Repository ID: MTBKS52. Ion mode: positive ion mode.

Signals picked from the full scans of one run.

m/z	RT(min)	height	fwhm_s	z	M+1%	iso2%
141.953	0.62	1.1e2	5	-	-	-
109.994	0.71	8.1e2	3	-	-	-
641.860	0.71	4.5e2	4	-	-	-
639.867	0.71	3.9e2	4	-	-	-
225.981	0.71	2.6e2	4	-	-	-
643.852	0.71	2.2e2	3	-	-	-
268.941	0.71	1.9e2	3	-	-	-
415.869	0.71	1.5e2	4	-	-	-
201.967	0.71	1.3e2	3	-	-	-
701.778	0.71	1.2e2	3	-	-	-
644.842	0.71	1.2e2	3	-	-	-
524.891	0.71	1.1e2	4	-	-	-
231.920	0.71	1.1e2	4	-	-	-
412.911	0.71	1.1e2	3	-	-	-
525.891	0.71	9.2e1	4	-	-	-
441.865	0.71	9.2e1	3	-	-	-
613.853	0.71	9.1e1	3	-	-	-
269.942	0.71	9.1e1	3	-	-	-
296.937	0.71	8.8e1	4	-	-	-
223.981	0.72	5.8e2	4	-	-	-
182.954	0.72	5.4e2	5	-	-	-
638.863	0.72	4.6e2	4	-	-	-
669.819	0.72	4.2e2	3	-	-	-
213.908	0.72	4.0e2	5	-	-	-
671.819	0.72	3.9e2	4	1	66	39
200.967	0.72	3.6e2	5	-	-	-
670.820	0.72	3.2e2	4	-	-	-
382.918	0.72	2.9e2	4	-	-	-
413.872	0.72	2.6e2	4	-	-	-
184.954	0.72	2.2e2	4	-	-	-
384.917	0.72	2.1e2	4	-	-	-
183.959	0.72	1.9e2	5	-	-	-
114.984	0.72	1.7e2	5	-	-	-
700.778	0.72	1.6e2	4	-	-	-
112.965	0.72	1.5e2	4	-	-	-
128.017	0.72	1.5e2	5	-	-	-
151.032	0.72	1.4e2	5	1	20	15
414.879	0.72	1.4e2	4	-	-	-
702.773	0.72	1.4e2	3	1	59	43
202.965	0.72	1.3e2	4	-	-	-
410.913	0.72	1.2e2	4	-	-	-
555.845	0.72	1.1e2	4	-	-	-
640.864	0.73	5.5e2	4	-	-	-
254.934	0.73	3.8e2	4	-	-	-
111.005	0.73	3.7e2	5	-	-	-
112.002	0.73	3.7e2	5	-	-	-
140.956	0.73	3.4e2	5	-	-	-
642.860	0.73	3.1e2	4	-	-	-
383.919	0.73	1.9e2	4	-	-	-
299.895	0.73	1.4e2	5	-	-	-
444.824	0.73	1.4e2	3	-	-	-
526.887	0.73	1.2e2	3	-	-	-
612.867	0.73	9.4e1	4	-	-	-
411.909	0.73	9.2e1	4	-	-	-
224.983	0.74	1.9e2	4	-	-	-
322.857	0.76	5.8e2	2	-	-	-
274.867	0.78	2.9e2	3	-	-	-
544.714	0.78	2.3e2	3	-	-	-
526.743	0.78	1.9e2	2	-	-	-
460.758	0.78	1.8e2	3	-	-	-
294.838	0.78	1.1e2	3	-	-	-
290.838	0.79	2.4e3	4	-	-	-
206.876	0.79	1.5e3	3	-	-	-
292.839	0.79	8.3e2	2	-	-	-
208.879	0.79	4.7e2	4	-	-	-
122.920	0.80	1.1e3	4	-	-	-
124.920	0.80	1.9e2	4	-	-	-
960.436	0.80	9.3e1	3	-	-	-
112.892	0.82	8.3e2	2	-	-	-
204.865	0.82	3.6e2	3	-	-	-
175.112	0.83	3.4e2	2	-	-	-
222.024	0.83	2.1e2	2	-	-	-
185.026	0.84	4.3e2	4	-	-	-
296.059	0.84	2.3e2	3	-	-	-
171.012	0.84	1.8e2	2	-	-	-
184.070	0.84	1.2e2	2	-	-	-
105.107	0.84	1.1e2	2	-	-	-
476.715	0.84	1.1e2	2	-	-	-
186.012	0.85	3.2e2	2	-	-	-
174.891	0.85	1.6e2	5	-	-	-
130.043	0.85	4.3e2	5	1	12	-
219.020	0.85	2.4e2	4	-	-	-
252.968	0.85	1.3e2	4	-	-	-
102.051	0.86	1.3e2	4	-	-	-
147.072	0.87	2.2e2	7	-	-	-
215.013	0.87	1.6e2	4	-	-	-
104.066	0.87	1.4e2	2	-	-	-
455.104	0.89	5.0e2	3	-	-	-
138.048	0.90	4.7e2	2	-	-	-
293.054	0.90	7.7e2	2	-	-	-
348.059	0.92	9.9e2	3	1	20	-
543.116	0.92	8.5e2	3	-	-	-
490.166	0.92	5.7e2	3	-	-	-
325.103	0.92	3.8e2	2	-	-	-
1065.287	0.92	2.3e2	4	-	-	-
476.153	0.92	2.0e2	3	-	-	-
343.114	0.92	1.9e2	2	-	-	-
127.035	0.92	1.9e2	3	-	-	-
707.193	0.92	1.4e2	3	-	-	-
783.195	0.92	1.4e2	3	-	-	-
145.046	0.92	1.3e2	4	-	-	-
545.118	0.92	1.3e2	2	-	-	-
123.051	0.92	1.3e2	2	-	-	-
279.039	0.92	1.2e2	3	-	-	-
247.037	0.92	1.0e2	9	-	-	-
514.112	0.92	9.8e1	4	-	-	-
484.105	0.93	1.8e2	3	-	-	-
489.178	0.93	1.6e2	3	-	-	-
261.033	0.93	1.3e2	4	-	-	-
381.051	0.94	3.7e3	4	-	-	-
382.066	0.94	1.3e3	4	-	-	-
383.067	0.94	1.1e3	4	1	17	-
723.177	0.94	6.7e2	3	1	28	16
263.007	0.94	6.7e2	10	-	-	-
365.093	0.94	5.5e2	3	-	-	-
613.145	0.94	1.7e2	4	-	-	-
643.153	0.94	1.5e2	3	1	35	41
229.147	0.94	8.6e1	3	-	-	-
460.189	0.95	2.8e2	3	-	-	-
859.102	0.96	1.7e2	5	1	30	-
516.993	0.96	2.4e2	9	-	-	-
623.045	0.96	1.5e2	2	-	-	-
242.982	0.97	5.4e2	3	1	13	10
118.081	0.97	2.0e2	5	-	-	-
280.939	0.97	1.4e2	4	-	-	-
277.024	0.99	3.8e2	6	-	-	-
123.041	0.99	1.3e2	3	-	-	-
165.048	1.00	1.2e2	5	-	-	-
543.115	1.23	1.1e2	5	-	-	-
118.082	1.33	2.2e2	4	-	-	-
484.102	1.34	2.5e2	2	-	-	-
364.055	1.34	1.2e2	3	-	-	-
146.086	1.34	1.1e2	3	-	-	-
349.067	1.34	1.9e2	3	-	-	-
150.054	1.41	1.2e2	8	-	-	-
133.028	1.45	8.7e1	6	-	-	-
242.984	1.51	2.2e2	8	1	13	-
169.009	1.51	1.6e2	7	-	-	-
129.014	1.54	1.6e2	10	-	-	-
393.972	1.56	1.7e2	5	-	-	-
138.998	1.56	1.4e2	9	-	-	-
437.962	1.56	1.3e2	7	-	-	-
438.972	1.56	1.1e2	6	-	-	-
337.079	1.71	9.0e1	8	-	-	-
123.037	1.79	6.1e2	5	-	-	-
165.046	1.79	6.1e2	10	-	-	-
643.149	1.80	6.6e2	3	1	28	17
322.074	1.80	5.1e2	4	1	18	-
514.117	1.80	1.3e2	5	-	-	-
322.580	1.81	1.5e2	3	-	-	-
332.125	1.83	3.0e2	4	1	20	-
101.020	1.86	1.1e2	7	-	-	-
241.151	1.87	8.5e1	6	-	-	-
307.069	1.88	6.3e2	4	2	30	-
182.072	1.88	6.2e2	6	-	-	-
136.070	1.88	2.3e2	6	1	15	-
484.103	1.88	2.2e2	3	-	-	-
308.075	1.88	1.8e2	4	1	11	-
355.063	1.88	1.4e2	3	-	-	-
615.144	1.88	1.3e2	4	1	32	-
101.019	1.88	1.2e2	6	-	-	-
183.081	1.88	9.0e1	4	-	-	-
147.039	1.88	8.6e1	5	-	-	-
613.142	1.89	7.8e2	4	-	-	-
130.046	1.89	9.4e1	10	-	-	-
348.059	1.95	3.8e2	4	-	-	-
269.099	1.98	4.1e2	4	-	-	-
136.056	1.98	3.6e2	4	-	-	-
133.100	2.04	1.0e2	5	1	11	-
152.054	2.04	8.9e1	4	-	-	-
346.104	2.11	1.9e2	3	1	18	-
334.154	2.11	9.2e1	3	1	21	-
229.148	2.16	1.7e2	7	-	-	-
160.071	2.27	9.0e1	4	-	-	-
167.084	2.55	2.6e2	4	-	-	-
121.079	2.55	1.9e2	4	-	-	-
131.045	2.55	1.1e2	4	-	-	-
368.085	2.60	8.6e1	4	-	-	-
384.106	2.64	1.7e2	3	1	19	-
281.142	2.67	2.3e2	3	-	-	-
220.109	2.71	6.1e2	3	-	-	-
308.083	2.71	8.7e1	8	-	-	-
219.127	2.73	2.4e2	3	-	-	-
404.137	2.77	1.3e2	7	1	24	-
219.044	2.85	1.9e2	4	-	-	-
203.135	2.85	1.7e2	3	-	-	-
474.158	2.92	1.0e3	3	1	27	-
319.131	2.93	1.2e2	4	1	18	-
335.106	2.93	9.0e1	3	-	-	-
298.092	3.04	1.3e2	3	-	-	-
501.112	3.05	4.0e2	3	-	-	-
235.137	3.09	1.6e2	3	-	-	-
231.164	3.09	1.0e2	5	-	-	-
229.147	3.11	1.1e2	7	-	-	-
448.179	3.14	1.2e3	4	1	29	-
700.134	3.15	1.3e2	4	-	-	-
189.065	3.20	2.7e2	3	1	18	-
206.094	3.20	9.8e1	4	-	-	-
206.098	3.20	1.1e2	4	-	-	-
593.180	3.21	1.9e2	3	1	37	-
307.161	3.23	2.4e2	4	1	22	-
561.226	3.26	6.9e2	3	1	30	-
359.224	3.31	1.3e2	3	-	-	-
599.146	3.40	9.9e1	4	1	28	-
787.210	3.47	1.1e2	3	1	31	-
611.145	3.49	1.0e2	4	-	-	-
347.124	3.55	2.4e2	3	1	22	-
702.186	3.55	1.4e2	2	-	-	-
117.087	3.55	1.1e2	2	-	-	-
127.071	3.55	1.0e2	2	-	-	-
363.092	3.55	9.1e1	5	-	-	-
163.093	3.55	8.7e1	3	-	-	-
438.183	3.56	9.6e1	4	-	-	-
582.138	3.60	2.6e3	4	1	30	7
693.062	3.60	3.1e2	4	1	27	20
563.124	3.60	1.7e2	3	-	-	-
579.121	3.60	1.1e2	3	-	-	-
613.113	3.61	2.2e2	5	-	-	-
580.128	3.61	1.4e2	4	-	-	-
177.049	3.64	2.9e2	4	-	-	-
467.106	3.66	9.6e1	4	-	-	-
449.099	3.67	1.1e2	4	-	-	-
401.152	3.71	1.9e2	3	-	-	-
743.187	3.71	1.2e2	4	-	-	-
408.174	3.78	9.1e1	5	-	-	-
583.650	3.79	1.1e2	3	-	-	-
581.098	3.80	7.3e3	2	-	-	-
582.137	3.80	5.1e3	4	1	37	8
1741.392	3.80	5.6e2	3	1	77	42
563.123	3.80	3.1e2	4	1	31	-
1161.267	3.81	5.6e2	3	1	55	22
580.127	3.81	2.9e2	7	-	-	-
579.119	3.81	2.6e2	4	-	-	-
613.126	3.81	2.3e2	7	1	26	-
583.356	3.81	1.4e2	3	-	-	-
608.087	3.81	9.0e1	6	2	49	-
1214.175	3.81	1.2e2	6	1	112	-
603.113	3.81	1.1e2	6	-	-	-
406.156	3.83	2.0e2	12	-	-	-
581.118	3.86	6.0e3	3	-	-	-
245.180	3.86	2.2e2	4	-	-	-
1145.274	3.88	1.7e2	2	1	60	-
566.142	3.89	2.6e3	3	1	27	-
547.130	3.89	2.4e2	3	-	-	-
1129.278	3.89	9.3e1	2	-	-	-
233.078	3.90	1.4e2	3	-	-	-
723.072	3.91	1.8e2	3	1	25	20
612.151	3.92	4.3e3	3	1	34	9
1221.286	3.92	2.5e2	3	1	60	-
209.146	3.92	1.6e2	4	-	-	-
615.149	3.92	1.3e2	2	-	-	-
449.096	3.93	3.7e2	3	-	-	-
610.136	3.93	2.4e2	4	-	-	-
664.056	3.93	1.7e2	4	-	-	-
609.125	3.93	1.3e2	3	-	-	-
1274.195	3.93	1.2e2	3	-	-	-
665.071	3.94	1.7e2	2	1	25	21
633.129	3.94	1.2e2	5	-	-	-
515.127	3.95	1.4e2	3	-	-	-
727.191	3.97	2.9e2	3	1	34	-
291.168	3.99	1.1e2	3	-	-	-
595.152	4.00	3.3e2	3	1	30	-
337.049	4.02	2.0e2	5	-	-	-
652.791	4.04	1.6e2	3	2	73	-
587.124	4.05	1.2e2	3	-	-	-
566.138	4.06	5.3e3	3	1	37	-
547.129	4.06	5.7e2	4	1	30	-
1693.409	4.06	5.0e2	3	1	93	48
1129.280	4.06	4.8e2	3	1	56	-
245.179	4.06	2.6e2	4	-	-	-
1151.266	4.06	9.4e1	4	-	-	-
565.705	4.07	1.0e2	3	-	-	-
727.192	4.08	1.3e2	4	-	-	-
956.113	4.08	1.2e2	3	1	91	45
731.035	4.08	1.1e2	3	-	-	-
1294.171	4.08	1.0e2	2	-	-	-
1295.152	4.08	8.6e1	2	-	-	-
340.063	4.09	9.4e2	3	1	21	-
611.141	4.10	2.7e2	3	1	29	13
730.030	4.10	1.2e2	4	-	-	-
450.100	4.12	8.3e2	3	1	29	-
448.090	4.12	1.3e2	3	-	-	-
431.087	4.12	8.6e1	3	-	-	-
566.142	4.16	3.1e3	4	1	30	6
587.124	4.16	1.3e2	6	-	-	-
548.132	4.16	1.2e2	4	1	25	-
181.045	4.19	9.4e1	3	-	-	-
634.211	4.22	9.4e1	4	-	-	-
655.170	4.23	1.1e2	3	-	-	-
611.146	4.24	9.3e1	12	-	-	-
236.167	4.26	7.4e2	2	-	-	-
596.156	4.29	4.0e3	4	1	32	8
433.102	4.29	3.9e2	3	-	-	-
649.068	4.29	1.6e2	4	1	36	26
1242.203	4.29	1.4e2	4	1	86	-
648.063	4.30	1.7e2	4	-	-	-
617.137	4.30	1.3e2	4	1	39	-
480.209	4.34	1.1e3	3	1	32	9
395.085	4.38	9.0e1	3	-	-	-
758.181	4.39	3.8e3	3	1	32	8
565.143	4.39	2.9e2	4	1	36	-
179.065	4.39	1.7e2	3	-	-	-
779.168	4.39	9.8e1	4	-	-	-
463.117	4.41	1.8e2	4	-	-	-
787.180	4.42	8.6e3	3	1	35	12
626.167	4.42	3.8e3	3	1	31	8
482.223	4.42	8.8e2	3	1	31	-
463.110	4.42	2.0e2	4	-	-	-
1411.340	4.42	1.3e2	2	-	-	-
647.135	4.42	8.9e1	5	-	-	-
678.070	4.43	1.3e2	4	-	-	-
819.172	4.43	1.2e2	4	-	-	-
647.147	4.43	1.0e2	4	-	-	-
679.083	4.43	9.9e1	3	-	-	-
535.129	4.45	8.1e2	3	1	29	-
480.210	4.47	8.6e2	4	1	32	-
468.222	4.47	2.8e2	3	1	25	-
579.155	4.48	1.1e2	9	-	-	-
771.191	4.50	8.5e1	4	-	-	-
482.226	4.51	6.2e2	3	-	-	-
496.202	4.51	1.0e2	4	1	41	-
801.193	4.52	1.1e2	4	-	-	-
653.120	4.52	2.2e2	4	-	-	-
683.127	4.53	2.2e3	3	1	33	-
715.122	4.53	1.5e2	4	-	-	-
682.114	4.53	9.1e1	4	-	-	-
332.213	4.53	8.7e1	3	-	-	-
279.164	4.55	1.8e2	3	-	-	-
433.102	4.56	6.4e2	3	1	25	-
496.209	4.57	1.2e2	4	-	-	-
339.062	4.63	5.3e2	3	-	-	-
520.182	4.65	1.5e2	4	1	31	-
543.171	4.65	1.3e2	4	-	-	-
503.176	4.66	1.4e3	3	1	32	8
311.121	4.66	4.1e2	4	1	24	-
341.129	4.66	3.3e2	4	1	24	-
323.119	4.66	2.8e2	3	1	28	-
538.214	4.66	2.5e2	4	-	-	-
468.228	4.66	2.4e2	4	-	-	-
593.133	4.66	2.4e2	4	1	38	-
669.152	4.66	2.1e2	4	1	32	-
137.057	4.66	8.6e1	3	-	-	-
757.178	4.67	6.4e2	3	1	40	-
358.135	4.67	1.2e2	3	-	-	-
577.142	4.67	8.8e1	6	-	-	-
787.190	4.68	2.6e2	4	-	-	-
147.038	4.68	3.3e2	4	-	-	-
463.112	4.72	4.9e2	3	-	-	-
449.096	4.74	3.8e2	3	1	25	-
339.064	4.74	2.4e2	4	-	-	-
321.054	4.77	2.6e2	3	-	-	-
321.051	4.78	2.0e2	3	-	-	-
595.157	4.79	1.1e2	6	1	43	-
158.958	4.79	9.5e1	46	-	-	-
498.248	4.80	1.6e2	4	1	28	-
577.140	4.81	1.2e2	6	-	-	-
147.041	4.84	1.6e2	4	-	-	-
801.188	4.85	1.1e4	2	-	-	-
802.209	4.85	4.4e3	3	1	33	10
741.183	4.86	5.2e3	4	1	36	12
177.049	4.86	1.1e2	5	-	-	-
493.119	4.87	1.2e3	4	1	27	6
331.069	4.87	1.1e3	3	-	-	-
1541.372	4.87	1.0e2	5	1	85	-
772.196	4.88	5.5e3	4	1	32	9
1541.390	4.88	8.9e1	4	1	96	-
825.114	4.89	1.1e2	4	-	-	-
793.179	4.90	1.3e2	5	-	-	-
655.170	4.91	7.3e2	3	1	35	11
347.069	4.91	2.1e2	3	-	-	-
385.120	4.91	1.4e2	4	-	-	-
509.117	4.91	1.3e2	3	1	26	-
515.139	4.95	3.6e2	3	1	32	-
207.060	4.95	1.5e2	4	-	-	-
671.176	5.01	1.2e2	6	1	35	-
594.257	5.01	9.9e1	10	-	-	-
569.297	5.03	1.0e2	4	2	53	-
639.173	5.04	2.3e3	3	1	34	10
209.148	5.04	1.0e2	3	-	-	-
655.168	5.06	1.4e2	4	-	-	-
609.160	5.07	1.5e2	4	-	-	-
577.139	5.10	1.0e3	3	1	29	-
158.956	5.11	9.2e1	8	-	-	-
625.160	5.12	7.3e2	4	1	34	12
447.175	5.12	1.3e2	3	-	-	-
741.184	5.12	7.2e2	4	1	41	12
317.021	5.13	1.2e2	5	-	-	-
801.206	5.15	2.7e2	4	-	-	-
801.200	5.16	2.7e2	5	-	-	-
771.193	5.17	8.0e2	4	1	39	12
639.182	5.18	1.3e2	3	-	-	-
799.155	5.18	9.9e1	4	-	-	-
503.180	5.21	9.6e1	4	-	-	-
353.077	5.23	6.1e2	3	1	20	-
859.170	5.26	1.8e3	3	1	42	14
493.102	5.29	4.5e3	2	-	-	-
495.128	5.29	6.1e2	5	-	-	-
496.124	5.29	1.2e2	3	-	-	-
494.115	5.30	2.0e3	3	-	-	-
985.237	5.30	1.7e3	3	1	51	18
